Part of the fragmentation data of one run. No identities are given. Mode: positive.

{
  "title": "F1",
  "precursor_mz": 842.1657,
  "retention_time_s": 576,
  "peakList": [[115.111, 78], [117.091, 160], [173.153, 220], [231.194, 146], [232.203, 107], [233.172, 111], [313.195, 72], [445.320, 84], [838.635, 966], [839.137, 999], [839.634, 779], [839.924, 90], [840.139, 253], [840.644, 146]]
}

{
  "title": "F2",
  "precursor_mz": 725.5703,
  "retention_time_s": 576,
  "peakList": [[115.111, 61], [117.092, 94], [173.154, 96], [175.132, 64], [233.169, 61], [298.737, 75], [328.753, 54], [621.412, 59], [714.543, 57], [722.550, 999], [723.053, 940], [723.180, 56], [723.555, 296], [724.053, 179]]
}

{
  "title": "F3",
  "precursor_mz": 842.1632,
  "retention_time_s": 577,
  "peakList": [[115.110, 143], [116.116, 62], [117.091, 156], [173.153, 268], [175.134, 53], [231.199, 65], [233.178, 53], [347.278, 62], [429.286, 61], [838.635, 999], [839.136, 807], [839.638, 572], [840.140, 324], [840.641, 61]]
}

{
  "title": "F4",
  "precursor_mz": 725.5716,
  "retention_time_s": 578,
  "peakList": [[115.111, 86], [117.091, 46], [173.156, 110], [175.134, 32], [231.194, 75], [233.174, 33], [327.774, 28], [714.041, 44], [714.545, 45], [715.551, 29], [722.556, 989], [723.058, 999], [723.557, 497], [724.059, 166]]
}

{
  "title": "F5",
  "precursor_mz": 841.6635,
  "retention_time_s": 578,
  "peakList": [[115.112, 108], [117.092, 149], [173.154, 190], [174.156, 58], [175.132, 50], [231.194, 106], [233.175, 95], [234.174, 41], [269.716, 63], [830.631, 40], [838.635, 918], [839.139, 999], [839.640, 592], [840.145, 233]]
}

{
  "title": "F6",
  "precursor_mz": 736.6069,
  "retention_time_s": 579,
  "peakList": [[107.967, 354], [117.091, 709], [173.150, 725], [185.078, 371], [293.895, 419], [403.304, 354], [713.994, 371], [728.544, 403], [729.226, 371], [732.941, 354], [733.018, 999], [734.016, 516], [734.511, 435], [734.547, 403]]
}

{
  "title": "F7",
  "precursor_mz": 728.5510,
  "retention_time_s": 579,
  "peakList": [[115.111, 37], [117.091, 32], [173.153, 97], [214.154, 32], [231.192, 29], [429.280, 26], [601.426, 31], [716.517, 47], [717.515, 34], [725.029, 668], [725.533, 999], [726.033, 830], [726.530, 183], [727.037, 110]]
}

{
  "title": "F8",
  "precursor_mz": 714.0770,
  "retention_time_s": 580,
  "peakList": [[115.110, 447], [173.154, 999], [174.158, 265], [231.195, 295], [233.172, 299], [241.195, 159], [269.719, 310], [272.198, 280], [298.741, 242], [327.760, 235], [330.238, 166], [356.781, 250], [405.319, 159], [482.863, 182]]
}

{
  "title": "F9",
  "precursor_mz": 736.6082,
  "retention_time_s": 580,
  "peakList": [[115.111, 509], [119.095, 221], [173.153, 365], [174.151, 231], [231.104, 250], [284.807, 250], [679.238, 250], [726.345, 221], [728.538, 307], [733.012, 999], [733.523, 855], [733.595, 240], [734.015, 759], [734.540, 461]]
}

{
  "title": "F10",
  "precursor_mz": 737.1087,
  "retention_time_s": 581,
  "peakList": [[115.109, 189], [117.091, 147], [167.120, 94], [171.139, 140], [173.150, 245], [231.193, 109], [699.481, 98], [700.728, 102], [728.060, 215], [733.010, 260], [733.516, 569], [734.019, 863], [734.520, 215], [735.498, 999]]
}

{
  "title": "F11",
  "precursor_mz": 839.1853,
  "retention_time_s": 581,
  "peakList": [[115.076, 117], [115.111, 466], [116.117, 147], [117.090, 331], [173.153, 999], [175.134, 193], [176.140, 120], [231.197, 427], [233.173, 364], [289.238, 144], [291.214, 268], [429.284, 147], [445.310, 159], [487.326, 132]]
}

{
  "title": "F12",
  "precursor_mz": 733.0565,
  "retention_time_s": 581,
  "peakList": [[113.060, 146], [115.111, 311], [173.156, 543], [263.248, 146], [280.193, 165], [445.268, 159], [510.892, 159], [728.321, 152], [729.015, 674], [729.517, 999], [729.715, 172], [730.008, 317], [730.519, 212], [731.062, 172]]
}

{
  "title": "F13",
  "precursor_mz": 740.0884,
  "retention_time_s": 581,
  "peakList": [[115.109, 140], [117.092, 93], [173.150, 100], [231.196, 55], [714.038, 53], [735.993, 73], [736.488, 103], [736.568, 567], [736.988, 125], [737.067, 999], [737.568, 417], [738.073, 264], [738.494, 58], [738.573, 135]]
}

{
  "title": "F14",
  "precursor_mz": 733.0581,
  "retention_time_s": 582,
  "peakList": [[115.111, 825], [117.091, 382], [173.152, 695], [175.129, 408], [231.195, 252], [233.172, 295], [337.105, 261], [723.253, 261], [728.514, 330], [728.567, 321], [729.013, 938], [729.513, 999], [730.007, 512], [730.532, 365]]
}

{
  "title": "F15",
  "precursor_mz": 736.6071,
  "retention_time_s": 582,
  "peakList": [[115.114, 224], [117.091, 139], [173.153, 209], [175.131, 148], [209.030, 76], [231.191, 109], [233.172, 142], [729.057, 121], [733.017, 445], [733.517, 999], [733.656, 88], [734.017, 587], [734.519, 151], [735.022, 121]]
}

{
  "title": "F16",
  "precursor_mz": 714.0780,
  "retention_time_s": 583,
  "peakList": [[115.111, 317], [117.090, 296], [173.154, 999], [175.133, 135], [231.196, 426], [233.175, 270], [269.718, 232], [272.197, 158], [289.236, 171], [298.739, 304], [299.242, 161], [327.763, 236], [356.782, 184], [388.281, 142]]
}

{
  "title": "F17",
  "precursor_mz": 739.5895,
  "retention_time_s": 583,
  "peakList": [[115.112, 60], [117.092, 58], [173.153, 97], [231.194, 40], [728.549, 34], [729.060, 35], [735.496, 48], [735.995, 96], [736.500, 67], [736.567, 850], [736.995, 49], [737.071, 999], [737.570, 368], [738.072, 232]]
}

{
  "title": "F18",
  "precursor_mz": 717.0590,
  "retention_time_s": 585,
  "peakList": [[115.112, 311], [117.091, 200], [173.153, 857], [231.195, 377], [233.174, 196], [269.718, 243], [289.237, 172], [298.740, 214], [301.219, 128], [356.782, 156], [714.039, 999], [714.539, 987], [715.043, 676], [715.539, 290]]
}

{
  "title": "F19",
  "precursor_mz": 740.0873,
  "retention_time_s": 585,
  "peakList": [[115.110, 54], [117.089, 58], [173.154, 103], [231.192, 47], [728.054, 93], [729.048, 53], [735.983, 140], [736.502, 72], [736.566, 940], [737.005, 91], [737.069, 999], [737.569, 756], [738.071, 207], [738.573, 80]]
}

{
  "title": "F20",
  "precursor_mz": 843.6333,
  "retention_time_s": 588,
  "peakList": [[115.111, 83], [173.153, 115], [175.136, 49], [231.197, 63], [243.177, 46], [289.235, 58], [387.271, 47], [839.135, 149], [839.637, 196], [840.141, 127], [840.641, 72], [841.113, 999], [841.614, 949], [842.117, 520]]
}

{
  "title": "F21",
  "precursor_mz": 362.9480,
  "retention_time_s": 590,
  "peakList": [[105.035, 567], [106.040, 594], [158.964, 999], [163.076, 486], [164.080, 945], [226.952, 432], [294.946, 540], [309.185, 621], [347.307, 378]]
}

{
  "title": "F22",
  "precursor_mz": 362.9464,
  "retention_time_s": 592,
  "peakList": [[105.030, 567], [151.095, 621], [158.966, 675], [163.077, 999], [164.072, 594], [165.079, 567], [185.896, 756], [226.953, 864], [243.088, 351], [318.790, 513], [318.874, 513], [329.211, 648], [338.854, 540]]
}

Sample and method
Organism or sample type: Homo sapiens
MS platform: maXis
Study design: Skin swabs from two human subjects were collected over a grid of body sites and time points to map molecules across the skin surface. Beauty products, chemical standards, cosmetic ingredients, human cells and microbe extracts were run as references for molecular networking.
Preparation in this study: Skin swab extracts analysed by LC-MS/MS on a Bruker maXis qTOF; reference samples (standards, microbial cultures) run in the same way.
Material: skin swab
Dataset: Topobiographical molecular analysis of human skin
